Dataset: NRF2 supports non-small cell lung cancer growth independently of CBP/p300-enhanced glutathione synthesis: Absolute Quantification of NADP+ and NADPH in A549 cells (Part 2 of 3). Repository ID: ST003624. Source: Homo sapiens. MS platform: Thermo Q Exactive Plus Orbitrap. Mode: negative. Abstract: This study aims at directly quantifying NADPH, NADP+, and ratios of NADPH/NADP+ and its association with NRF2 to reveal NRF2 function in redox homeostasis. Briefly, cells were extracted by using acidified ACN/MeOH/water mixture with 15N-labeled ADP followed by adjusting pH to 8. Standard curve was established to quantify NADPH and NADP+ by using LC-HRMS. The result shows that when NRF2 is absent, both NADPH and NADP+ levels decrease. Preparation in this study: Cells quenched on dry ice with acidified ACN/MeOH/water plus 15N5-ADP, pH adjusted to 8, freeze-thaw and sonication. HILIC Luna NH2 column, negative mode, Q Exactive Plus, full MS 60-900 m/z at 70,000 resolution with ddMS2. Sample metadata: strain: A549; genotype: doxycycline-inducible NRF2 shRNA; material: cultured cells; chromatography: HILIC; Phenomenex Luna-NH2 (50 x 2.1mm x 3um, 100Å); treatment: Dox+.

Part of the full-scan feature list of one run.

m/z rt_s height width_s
243.062 183 6.7e4 2
231.062 183 2.7e5 3
613.141 183 2.6e5 3
261.073 183 1.8e5 3
130.051 184 7.8e5 1
370.869 184 6.5e4 18
88.041 184 6.3e5 2
191.056 185 1.0e5 7
205.072 185 7.2e4 6
117.020 185 9.5e5 4
218.067 185 7.7e5 3
128.036 185 7.6e4 5
147.030 185 8.7e5 3
272.009 185 3.7e5 3
155.002 185 3.3e5 26
76.970 185 3.1e5 3
256.044 185 2.7e5 3
156.031 185 1.8e5 3
278.026 185 1.5e5 3
196.023 185 1.1e5 3
425.984 185 8.0e4 3
348.006 185 6.5e4 2
88.041 186 7.6e5 2
114.020 186 3.2e5 3
175.038 186 3.0e5 3
354.012 186 1.1e5 3
172.082 186 7.9e4 3
156.057 186 1.1e6 20
131.035 186 6.7e5 2
60.020 186 6.5e4 2
155.947 186 1.2e6 2
300.049 186 5.6e5 3
141.012 186 3.5e5 10
302.534 186 2.8e5 3
167.002 186 2.5e5 4
351.518 186 2.4e5 3
704.044 186 1.0e5 3
710.060 186 9.1e4 3
189.077 186 8.2e4 6
726.026 186 7.8e4 3
201.077 186 7.7e4 6
203.056 186 6.8e4 4
732.042 186 6.4e4 2
628.057 187 1.0e6 3
89.025 187 8.6e5 3
67.344 187 2.2e5 2
187.061 187 1.0e5 6
204.051 187 8.9e4 2
160.025 187 8.5e4 2
94.981 187 1.0e6 3
145.051 187 3.5e5 8
175.061 187 3.3e5 12
76.970 187 3.2e5 2
99.045 187 2.1e5 3
177.040 187 1.3e5 9
115.040 187 1.3e5 313
173.046 187 1.2e5 7
171.042 187 7.3e4 2
82.954 187 1.7e6 5
96.960 187 7.4e5 2
84.951 187 5.8e5 5
100.041 187 1.3e5 2
173.082 187 9.8e4 9
135.019 188 1.0e6 2
131.035 188 7.7e5 3
72.993 188 6.7e5 2
159.066 188 2.0e5 6
156.991 188 8.2e5 7
85.030 188 6.6e5 4
73.030 189 1.2e6 6
99.009 189 1.2e5 4
306.980 189 8.8e4 3
72.993 189 9.1e5 2
215.018 189 2.4e5 3
236.988 189 1.9e5 3
247.040 189 1.4e5 4
236.999 189 1.1e5 3
230.982 189 2.8e5 3
241.012 189 1.3e5 4
312.986 189 1.3e5 3
154.997 189 1.1e5 3
587.030 190 7.8e5 3
145.014 190 7.8e5 2
101.025 190 3.8e5 3
384.957 190 2.2e5 3
62.786 190 1.6e5 2
669.034 190 1.0e5 3
445.256 190 6.4e4 3
112.041 190 7.5e5 1
175.036 190 3.1e5 2
187.098 190 2.5e5 6
663.017 190 1.6e5 3
275.089 190 1.3e5 3
132.031 190 1.2e5 3
535.038 190 1.0e5 3
87.045 190 3.4e5 3
338.067 190 1.9e5 2
333.092 190 8.3e4 2
289.102 190 7.5e4 3
155.035 190 9.1e4 3
185.046 190 7.4e4 9
201.113 190 7.1e4 6
94.981 191 1.0e6 2
157.051 191 1.4e5 12
273.038 191 9.9e4 2
146.028 191 7.6e4 2
112.041 191 1.8e6 2
190.018 191 8.6e5 2
259.022 191 1.1e6 3
84.951 191 8.2e5 9
68.051 191 3.8e5 3
171.007 191 1.8e5 3
341.026 191 9.1e4 3
143.035 192 1.9e5 10
103.004 192 1.1e5 4
172.081 192 6.5e4 5
87.045 192 1.1e6 2
85.030 192 9.7e5 4
307.112 192 6.9e5 3
99.045 192 2.6e5 3
229.135 192 2.3e5 3
171.030 192 6.8e4 10
73.030 192 6.7e5 2
172.026 193 1.3e5 3
175.043 193 1.2e6 3
274.130 193 1.7e5 3
351.102 193 1.1e5 3
212.130 193 7.4e4 3
156.991 193 7.5e5 2
73.030 193 5.0e5 2
309.171 193 9.3e4 9
94.981 194 1.1e6 5
68.996 194 1.6e5 40
157.944 194 6.7e4 13
76.970 194 3.4e5 7
256.119 194 1.0e5 3
197.007 194 9.5e4 2
152.918 194 9.4e4 4
176.047 194 9.2e4 13
172.096 194 6.6e4 15
200.945 194 1.3e5 3
98.956 195 2.4e5 4
178.963 195 1.9e5 3
194.928 195 1.7e5 4
276.931 195 1.7e5 8
254.950 195 1.4e5 4
118.942 195 1.3e5 3
155.947 195 1.6e6 6
218.963 195 3.2e5 14
83.025 195 2.4e5 82
79.958 195 1.2e5 5
132.982 196 3.9e5 2
305.069 196 1.1e6 3
324.042 196 9.5e4 2
306.067 196 8.0e4 3
175.043 196 1.2e6 5
611.145 196 9.2e5 3
633.128 196 1.8e5 3
272.089 196 1.6e5 3
304.061 196 8.0e4 4
142.020 197 1.9e6 2
165.020 197 7.4e5 3
784.151 197 7.7e4 3
171.067 197 1.7e5 10
96.970 197 2.0e5 8
94.981 198 1.1e6 2
76.970 198 3.7e5 3
323.029 198 1.1e5 3
115.004 198 5.3e5 3
132.982 198 4.3e5 3
94.981 199 1.2e6 4
78.959 199 8.9e5 2
336.899 199 9.5e4 9
96.970 199 1.2e6 1
73.030 199 4.9e5 7
155.947 200 1.8e6 7
173.958 200 1.3e6 13
174.955 200 8.6e5 13
233.924 200 5.5e5 13
292.892 200 5.2e5 13
121.030 200 4.8e5 6
292.946 200 4.4e5 13
155.002 200 3.3e5 12
233.978 200 3.1e5 14
310.902 200 2.9e5 13
116.929 200 2.5e5 8
234.976 200 1.9e5 14
154.941 200 1.3e5 9
310.957 200 1.1e5 13
387.027 200 9.5e4 8
214.969 200 9.0e4 13
294.888 200 8.3e4 13
258.922 200 8.0e4 22
293.945 200 6.6e4 13
132.982 200 4.2e5 14
234.922 200 3.5e5 13
370.869 200 1.2e5 10
293.891 200 9.8e4 13
141.023 200 3.2e5 150
65.015 200 1.8e5 22
154.954 200 1.1e5 13
141.013 201 2.7e5 4
214.914 201 9.6e4 14
84.951 201 5.2e5 1
82.954 201 1.6e6 2
101.025 202 8.5e5 4
76.970 202 3.2e5 11
99.926 202 9.3e4 10
440.948 202 8.8e4 4
238.871 202 6.4e4 3
116.929 203 2.3e5 3
282.958 203 1.7e5 4
240.871 203 9.7e4 3
364.961 203 8.1e4 4
154.943 203 8.0e4 1
434.930 203 7.6e4 4
84.951 203 5.6e5 2
176.895 203 1.1e5 4
286.912 203 1.1e5 14
208.935 203 4.2e5 14
112.937 203 3.6e5 1
272.883 203 2.7e5 3
210.932 203 1.7e5 14
195.906 203 1.6e5 3
194.906 204 1.1e6 3
133.015 204 9.7e5 3
121.030 204 7.0e5 7
179.035 204 4.3e5 5
346.056 204 2.4e5 3
195.051 204 2.2e5 2
207.030 204 1.6e5 14
193.050 204 8.7e4 3
221.046 204 7.7e4 14
294.881 204 1.4e6 2
312.891 204 1.3e6 2
330.902 204 1.0e6 2
353.049 204 9.3e5 2
378.098 204 8.9e5 2
390.869 204 5.3e5 1
348.913 204 4.9e5 1
372.858 204 3.4e5 1
408.879 204 3.4e5 1
253.924 204 3.1e5 2
270.935 204 2.6e5 1
254.921 204 2.2e5 2
426.890 204 2.0e5 1
295.880 204 1.8e5 1
88.988 204 1.3e5 2
193.014 204 1.2e5 4
135.046 204 1.1e5 8
236.918 204 1.1e5 1
486.857 204 1.1e5 1
468.846 204 1.1e5 1
412.873 204 8.5e4 2
296.877 204 7.9e4 1
200.987 204 1.5e6 6
350.901 204 2.3e5 2
284.947 204 2.2e5 2
404.054 204 1.1e5 1
112.938 205 1.7e6 2
315.880 205 2.3e5 3
256.910 205 1.4e5 4
242.991 205 1.2e5 2
167.002 205 1.2e5 10
291.084 205 7.7e4 1
266.968 205 7.5e4 6
228.921 205 7.0e4 1
80.963 205 7.9e5 3
260.976 205 6.1e5 13
451.027 205 8.6e4 2
114.933 205 2.0e5 4
298.932 206 4.4e5 9
335.879 206 1.3e5 7
79.958 206 1.3e5 6
604.071 206 1.1e5 2
588.076 206 1.0e5 3
174.939 206 7.3e4 6
98.974 206 8.2e5 3
554.824 206 1.2e5 8
180.977 206 1.1e5 9
292.940 206 6.5e4 2
298.963 207 1.3e5 5
356.862 207 7.5e4 6
314.906 207 1.7e6 6
390.901 207 7.7e5 5
450.830 207 3.5e5 7
294.928 207 2.6e5 5
510.860 207 1.6e5 5
630.819 207 1.3e5 6
140.977 207 9.3e4 5
218.933 207 8.7e4 7
312.860 208 7.6e5 6
158.926 208 6.1e5 6
318.877 208 3.3e5 7
240.943 208 3.1e5 10
434.866 208 2.8e5 6
532.842 208 2.4e5 6
526.825 208 2.1e5 5
512.824 208 2.0e5 5
646.784 208 1.1e5 5
572.791 208 7.7e4 4
744.761 208 7.0e4 5
276.895 208 1.4e5 6
624.802 208 1.0e5 5
294.849 208 9.7e4 6
294.906 208 7.4e4 8
412.884 208 6.4e5 5
98.956 208 1.8e5 6
232.903 208 1.5e5 7
472.810 208 1.1e5 7
340.859 208 7.7e4 10
256.950 208 7.4e4 12
274.904 208 1.8e6 7
330.871 208 7.1e5 6
164.957 208 6.8e5 10
198.918 208 6.2e5 7
336.888 209 5.9e5 7
428.848 209 4.0e5 6
155.002 209 2.7e5 4
548.808 209 1.7e5 6
198.893 209 1.2e5 5
570.789 209 1.1e5 8
60.020 209 8.5e4 4
652.801 209 7.1e4 6
292.915 209 1.4e6 7
426.013 209 6.9e5 3
175.947 209 4.6e5 9
414.846 209 4.4e5 6
176.944 209 3.0e5 9
374.918 209 2.1e5 9
256.894 209 2.0e5 7
354.839 209 2.0e5 4
179.885 209 1.9e5 5
238.981 209 1.3e5 9
278.898 209 1.0e5 7
61.021 209 8.1e4 5
256.963 209 7.6e4 9
668.766 209 7.1e4 7
300.866 209 6.8e4 6
136.933 209 6.6e4 10
374.847 209 8.6e5 8
394.846 209 7.0e5 7
352.890 209 5.7e5 7
197.895 209 4.2e5 6
237.902 209 3.0e5 8
141.012 209 2.7e5 5
432.857 209 2.3e5 6
474.813 209 2.0e5 6
454.813 209 1.8e5 7
238.907 209 1.3e5 5
316.869 209 1.2e5 4
314.897 209 1.1e5 10
436.802 209 9.9e4 3
246.960 209 8.6e4 12
258.952 209 8.4e4 10
514.780 209 8.0e4 7
258.927 209 6.7e4 4
296.870 210 1.8e6 8
178.885 210 1.5e6 6
296.886 210 5.4e5 9
156.937 210 4.5e5 9
456.847 210 1.6e5 8
218.892 210 1.1e5 5
376.835 210 9.0e4 4
214.883 210 8.0e4 8
154.948 210 1.7e6 4
255.962 210 1.8e5 9
82.954 210 1.2e6 3
298.866 210 1.2e5 4
532.791 210 7.8e4 7
80.964 211 6.7e5 3
191.020 211 1.9e5 6
238.900 211 1.8e5 8
297.869 211 1.8e5 8
336.878 211 1.4e5 13
272.915 211 7.6e4 7
60.020 211 6.7e4 5
472.825 211 6.7e4 7
412.873 211 7.5e4 7
272.924 211 3.3e5 4
116.929 211 2.9e5 3
255.913 211 2.1e5 8
142.021 212 1.6e6 2
274.872 212 9.8e5 3
392.857 212 4.4e5 5
352.850 212 3.6e5 3
332.891 212 3.3e5 4
350.901 212 3.2e5 2
352.927 212 2.7e5 16
434.814 212 2.4e5 8
410.868 212 2.1e5 5
316.877 212 1.6e5 5
256.862 212 1.6e5 3
375.846 212 1.5e5 8
275.872 212 1.5e5 4
284.948 212 1.4e5 2
470.834 212 1.3e5 4
452.824 212 1.2e5 4
256.918 212 1.2e5 4
228.921 212 8.3e4 1
